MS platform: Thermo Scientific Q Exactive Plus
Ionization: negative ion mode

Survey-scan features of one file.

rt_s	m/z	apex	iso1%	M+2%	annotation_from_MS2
6	89.024	2.0e6	-	-
7	89.024	2.1e6	-	-
21	89.024	2.1e6	-	-
27	89.025	2.0e6	-	-
36	89.025	1.8e6	-	-
39	158.979	2.3e7	9	15
39	272.959	1.3e7	27	26
39	386.940	2.8e6	-	-
39	130.984	2.2e6	2	11
39	114.989	1.5e6	11	13
39	289.949	1.4e6	27	29
39	387.941	1.2e6	-	-
40	174.956	2.6e6	3	-
40	288.937	1.5e6	12	12
41	469.204	8.6e6	19	-	C18H33N2O12-
41	472.567	4.6e6	30	-
41	403.147	1.5e6	-	-
41	777.283	1.3e6	72	-
42	307.151	6.8e7	13	2	C12H23N2O7-
42	375.139	1.3e7	-	-	C13H24N2NaO9-
42	145.098	5.8e6	-	-
43	154.062	6.6e6	6	-
43	222.050	3.7e6	8	-
43	213.086	3.2e6	-	-
43	511.114	1.5e6	-	-
44	112.986	7.0e7	2	1
44	248.961	2.7e7	4	-
44	316.948	2.1e7	5	-
44	180.973	1.3e7	-	-
44	384.936	1.0e7	-	-
44	400.910	9.3e6	-	-
44	452.923	6.7e6	-	-
44	332.922	1.3e7	-	-
44	264.935	9.7e6	-	-
44	128.960	5.5e6	-	-
44	196.947	2.4e6	-	-
45	164.957	7.1e6	-	-
45	617.155	2.3e6	-	-
45	317.147	2.2e6	10	-
45	260.126	1.3e6	-	-
45	302.136	1.2e6	-	-	C12H20N3O6-
45	340.125	1.2e6	-	-
46	96.970	4.4e7	-	-
46	132.030	2.4e7	-	-
46	145.062	1.5e7	-	-
46	118.051	4.3e6	-	-
46	873.325	4.3e6	33	-
46	503.162	3.7e6	-	-
46	712.224	3.5e6	-	-
46	307.115	2.8e6	-	-
46	325.126	2.6e6	-	-
46	228.063	2.5e6	-	-
46	317.055	1.7e6	-	-
46	779.231	1.7e6	-	-
46	563.184	1.7e6	-	-
46	214.049	1.5e6	-	-
46	827.292	1.4e6	34	-
46	299.137	1.4e6	-	-
46	355.089	1.2e6	-	-
47	146.046	6.3e7	5	-	C5H9NO4 [M-H]-
47	96.970	3.6e7	-	-
47	391.102	3.1e7	15	30
47	701.192	1.8e7	28	36
47	401.130	1.0e7	-	-
47	763.214	7.8e6	31	8
47	171.041	7.3e6	-	-
47	453.102	6.2e6	10	35
47	245.044	5.9e6	-	-
47	466.124	4.6e6	-	-
47	102.056	4.5e6	-	-
47	174.089	4.5e6	-	-
47	189.052	4.5e6	-	-
47	488.163	4.3e6	18	-
47	502.179	4.2e6	-	-
47	246.074	4.0e6	-	-
47	451.123	3.9e6	-	-
47	863.295	3.9e6	36	35
47	790.253	3.7e6	32	-
47	355.125	3.6e6	-	-
47	628.177	3.5e6	25	-
47	219.063	3.3e6	-	-
47	131.083	3.2e6	-	-
47	259.013	3.1e6	-	-
47	925.299	2.9e6	35	-
47	201.052	2.7e6	-	-
47	294.084	2.5e6	-	-
47	88.040	2.3e6	-	-
47	154.928	2.1e6	-	-
47	553.155	2.0e6	-	-
47	244.023	1.9e6	-	-
47	305.065	1.6e6	-	-
47	253.057	1.6e6	-	-
47	176.936	1.5e6	-	-
47	287.029	1.5e6	-	-
47	453.120	1.3e6	-	-
47	304.071	1.2e6	-	-
47	215.033	2.0e8	6	33
47	195.051	1.3e8	6	1	C6H12O7 [M-H]-
47	377.086	2.6e7	13	29
47	539.139	2.4e7	17	29
47	277.033	2.2e7	7	2
47	193.036	1.7e7	6	6
47	239.078	1.0e7	8	-	C8H15O8-
47	601.139	7.2e6	20	9
47	439.086	7.0e6	14	-
47	291.049	5.5e6	-	-	C7H16O10P-
47	110.985	4.9e6	-	-
47	260.089	4.5e6	-	-
47	357.104	3.2e6	-	-
47	418.112	3.1e6	-	-
47	229.049	2.6e6	-	-
47	361.101	2.1e6	-	-
47	275.054	1.6e6	-	-
47	326.110	1.4e6	-	-
47	242.079	1.3e6	-	-
47	527.090	1.3e6	-	-
47	124.991	1.2e6	-	-
47	615.154	1.2e6	-	-
48	209.031	2.6e8	7	2	Mucic acid, C6H10O8 [M-H]-
48	165.041	1.1e8	5	-
48	225.062	3.1e7	8	2
48	549.168	1.5e7	23	6
48	89.024	1.1e7	-	-
48	88.988	7.1e6	-	-
48	161.046	6.4e6	7	-
48	113.024	4.1e6	-	-
48	334.090	3.7e6	-	-
48	264.073	3.6e6	-	-
48	650.215	2.9e6	33	-
48	233.078	2.8e6	-	-
48	101.024	2.8e6	-	-
48	345.104	2.7e6	-	-
48	143.035	2.5e6	-	-
48	327.094	2.5e6	-	-
48	237.062	2.3e6	-	-
48	310.126	2.2e6	-	-
48	551.148	2.1e6	-	-
48	537.168	1.8e6	-	-
48	269.052	1.6e6	-	-
48	87.009	1.6e6	-	-
48	317.111	1.5e6	-	-
48	304.079	1.3e6	-	-
48	347.075	1.3e6	-	-
48	130.062	1.3e6	-	-
48	85.029	1.2e6	-	-
48	97.439	1.2e6	-	-
49	179.056	6.3e7	7	1
49	308.099	3.0e7	10	2	C11H18NO9-
49	387.115	2.2e7	13	3
49	256.060	1.6e7	7	31
49	135.030	1.4e7	-	-
49	711.221	1.3e7	-	-
49	118.999	9.2e6	-	-
49	351.057	8.2e6	16	-	C12H15O12-
49	341.109	7.8e6	14	-
49	299.099	7.0e6	10	-	C10H19O10-
49	289.070	6.0e6	11	37
49	665.215	4.0e6	28	-
49	119.035	3.9e6	-	-
49	300.040	3.5e6	15	-
49	267.073	3.2e6	-	-
49	176.039	2.9e6	-	-
49	96.960	2.7e6	-	-
49	428.141	2.7e6	-	-
49	185.022	1.9e6	-	-
49	131.035	1.9e6	-	-
49	812.292	1.8e6	36	-
49	253.093	1.8e6	-	-
49	375.116	1.5e6	-	-
49	521.173	1.4e6	-	-
49	386.131	1.3e6	-	-
49	406.076	1.3e6	-	-
49	359.120	1.3e6	-	-
49	315.094	1.3e6	-	-
49	297.083	1.2e6	-	-
50	262.057	3.0e7	9	-	C9H12NO8-
50	191.056	1.1e7	-	-
50	266.089	5.1e6	-	-	C9H16NO8-
50	236.078	5.0e6	-	-
50	261.073	4.8e6	-	-
50	242.052	4.4e6	-	-
50	149.009	4.3e6	-	-	C4H5O6-
50	290.100	2.8e6	-	-
50	275.089	2.6e6	-	-
50	129.019	2.2e6	-	-
50	371.120	2.1e6	-	-
50	360.034	2.1e6	-	-
50	220.083	1.9e6	-	-
50	318.060	1.8e6	-	-
50	348.105	1.7e6	-	-
50	347.121	1.6e6	-	-
50	158.046	1.3e6	-	-
50	223.046	8.3e7	7	2	C7H11O8-
50	209.067	1.7e7	7	-
50	191.020	1.5e7	6	-
50	149.046	6.3e6	5	-
50	369.104	5.7e6	11	-	C13H21O12-
50	319.115	5.0e6	-	-	C12H19N2O8-
50	177.041	4.4e6	8	8
50	318.095	4.3e6	-	-
50	174.041	3.8e6	-	-
50	203.068	2.8e6	-	-
50	221.067	2.5e6	-	-
50	207.051	2.0e6	-	-
50	217.083	2.0e6	-	-
50	376.101	1.8e6	-	-
50	163.025	1.6e6	-	-
50	185.057	1.5e6	-	-
50	473.152	1.5e6	-	-
50	193.072	1.4e6	-	-
50	359.075	1.4e6	-	-
50	221.031	1.4e6	-	-
50	281.088	1.3e6	-	-
50	390.116	1.3e6	-	-
50	332.111	1.3e6	-	-
51	133.014	5.1e7	-	-	C4H5O5-
51	128.036	1.3e7	4	-
51	290.089	7.3e6	-	-	C11H16NO8-
51	243.063	6.0e6	9	-
51	205.036	5.5e6	-	-
51	323.099	4.6e6	-	-
51	188.057	3.6e6	-	-	C7H10NO5-
51	115.004	3.5e6	-	-
51	147.030	2.9e6	-	-
51	295.068	2.8e6	-	-
51	251.078	2.1e6	-	-	C9H15O8-
51	235.046	1.6e6	-	-
51	202.072	1.4e6	-	-
51	245.115	1.2e6	-	-
51	343.126	1.2e6	-	-
52	159.067	5.5e6	7	-
52	103.004	3.7e6	-	-
52	173.009	1.8e6	-	-
52	357.077	1.8e6	-	-	C14H17N2O7S-
52	247.040	1.5e6	-	-	C8H11N2O5S-
53	310.115	1.9e6	-	-
54	175.025	5.6e7	6	1
54	269.088	2.2e7	9	2	C9H17O9-
54	157.015	8.9e6	6	-
54	201.038	4.2e6	-	-
54	431.141	2.7e6	-	-	C15H27O14-
54	593.194	1.3e6	23	-
54	133.051	2.5e6	-	-
54	89.027	1.2e6	-	-
55	229.033	2.7e6	6	-
55	187.025	2.0e6	-	-	C7H7O6-
56	89.025	1.0e8	5	1
56	459.136	2.0e6	21	-	C16H27O15-
56	297.083	1.3e6	11	-	C10H17O10-
56	621.189	1.2e6	27	-	C22H37O20-
57	117.019	1.4e8	4	1
57	257.028	5.4e6	10	2
57	99.009	2.6e6	5	-	C4H3O3-
57	273.002	1.4e6	8	7
61	89.025	2.1e7	-	-
63	89.024	1.3e7	-	-
66	89.025	7.9e6	-	-
74	133.014	4.1e6	4	1
75	711.221	1.7e6	32	9
76	89.024	2.8e8	3	1
76	103.004	2.1e6	-	-
76	593.194	2.0e6	24	-
76	319.115	2.0e6	-	-
76	413.131	2.0e6	18	-
76	755.269	1.9e6	27	-
76	353.073	1.4e6	-	-
76	111.020	1.4e6	-	-
76	549.168	1.3e6	25	-
77	89.024	2.6e8	4	1
77	128.035	2.7e7	5	-
77	151.026	1.7e7	-	-	C5H3N4O2-
77	191.020	6.1e6	5	-
77	290.089	5.5e6	-	-	C11H16NO8-
77	133.051	5.1e6	5	-
77	243.062	4.2e6	-	-	C9H11N2O6-
77	147.030	4.0e6	-	-	C5H7O5-
77	174.041	2.7e6	-	-
77	217.083	2.1e6	-	-
77	135.031	2.0e6	-	-
77	251.078	1.7e6	-	-	C9H15O8-
77	323.099	1.5e6	14	-	C12H19O10-
77	343.126	1.5e6	-	-
77	202.072	1.4e6	-	-
78	177.041	1.4e6	7	-
79	188.057	5.2e6	7	-	N-acetyl-dl-glutamic acid, C7H11NO5 [M-H]-
80	205.036	1.3e6	9	-	C7H9O7-
82	180.067	1.0e7	9	-
83	159.066	3.1e7	8	1
83	205.072	4.9e6	8	1	C8H13O6-
83	247.040	2.9e6	8	5	C8H11N2O5S-
83	157.014	2.5e6	-	-
83	257.078	1.3e6	10	4	C10H13N2O6-
84	117.019	8.1e7	-	-
86	117.019	1.5e8	-	-
86	99.009	2.9e6	-	-
87	175.025	4.0e7	6	1
87	157.014	7.1e6	6	1
89	257.028	1.6e6	10	2
89	117.019	2.1e8	5	1
89	99.009	4.2e6	4	-
92	89.025	7.3e6	-	-
97	161.046	1.6e6	7	1	C6H9O5-
97	130.088	1.8e6	6	-
105	89.025	4.3e6	-	-
106	103.040	1.4e6	-	-
111	263.071	1.4e6	9	5
111	103.040	2.3e6	-	-
115	103.040	4.6e6	4	1
143	89.025	2.7e6	-	-
146	164.072	1.6e6	-	-
148	89.025	3.4e6	-	-
157	164.072	5.6e6	10	-	C9H10NO2-
163	164.072	8.9e6	10	-
183	89.024	3.2e6	-	-
192	89.025	2.6e6	-	-
192	225.088	1.8e6	11	1	C10H13N2O4-
230	89.024	2.7e6	-	-
234	89.024	2.6e6	-	-
235	259.130	1.3e6	11	-
238	89.024	3.0e6	-	-
242	357.077	1.9e6	15	4	C14H17N2O7S-
242	227.104	1.4e6	10	-
243	245.114	3.7e6	11	1	C10H17N2O5-
245	89.025	2.5e6	-	-
246	253.120	4.0e6	12	1	C12H17N2O4-
249	117.056	8.3e6	6	1
254	149.028	1.2e6	5	4
254	89.025	2.4e6	-	-
258	89.025	2.3e6	-	-
264	229.156	2.1e6	12	-
267	123.045	2.0e6	6	-
269	284.125	1.1e7	12	1	C12H18N3O5-
269	89.024	2.6e6	-	-
271	89.024	2.7e6	-	-
272	203.083	1.1e7	12	-
273	251.114	2.7e6	10	-
274	181.051	3.8e6	9	1
283	89.025	2.3e6	-	-
286	279.099	6.0e6	14	1	Asp-Phe, C13H16N2O5 [M-H]-
286	261.088	1.6e6	14	1
287	373.173	1.4e6	16	2
290	577.135	1.7e6	33	7
295	305.067	2.7e6	15	2
296	293.115	1.3e7	15	2
300	371.044	1.3e6	17	3
302	355.163	1.3e6	15	2
303	307.083	2.6e6	16	2	C15H15O7-
304	175.061	1.4e6	7	-
308	295.140	3.1e6	13	2
310	293.115	1.4e6	15	-
316	289.072	4.6e6	17	2
317	161.082	3.3e6	7	1
317	355.162	1.2e6	16	2
319	369.029	1.8e6	17	4
327	181.051	4.2e6	9	1
329	165.019	1.3e6	-	-
333	165.019	2.5e6	-	-
335	303.051	1.3e6	15	2
336	339.166	3.7e6	16	3
336	268.135	3.5e6	13	1
336	291.088	2.0e6	17	2
340	89.024	2.3e6	-	-
340	165.019	1.2e7	9	1
340	121.029	2.1e6	6	-
340	305.070	1.9e6	12	4
341	371.044	1.3e6	18	4
351	383.044	1.2e6	16	3
352	89.025	1.9e6	-	-
353	371.044	2.8e6	15	4
355	641.136	1.3e6	31	8
357	289.072	1.7e7	16	2
357	89.024	2.4e6	-	-
357	335.078	2.3e6	17	2
357	352.068	2.3e6	16	3
359	383.192	3.7e6	16	3
364	89.024	2.4e6	-	-
365	291.088	4.6e7	16	2
365	337.093	1.0e7	17	3	C16H17O8-
365	354.083	9.5e6	17	3
365	583.182	3.3e6	31	7
365	376.104	1.4e6	19	3
365	423.166	1.4e6	23	4	C21H27O9-
367	281.140	2.8e6	15	2
368	89.024	2.3e6	-	-
371	383.045	1.9e6	17	4
372	89.024	2.3e6	-	-
374	131.071	1.9e7	6	1
379	427.219	3.2e6	19	4
382	303.088	1.3e6	17	2
383	447.093	2.5e6	24	5
392	239.093	1.4e7	12	1	C12H15O5-
392	89.024	2.3e6	-	-
393	225.113	1.6e7	13	1	C12H17O4-
393	447.093	1.8e6	20	4
393	510.089	1.8e6	21	4
397	471.245	3.3e6	23	4
400	209.046	3.2e6	11	1
401	657.276	1.0e7	34	9
401	89.024	2.3e6	-	-
402	481.244	1.7e6	27	7
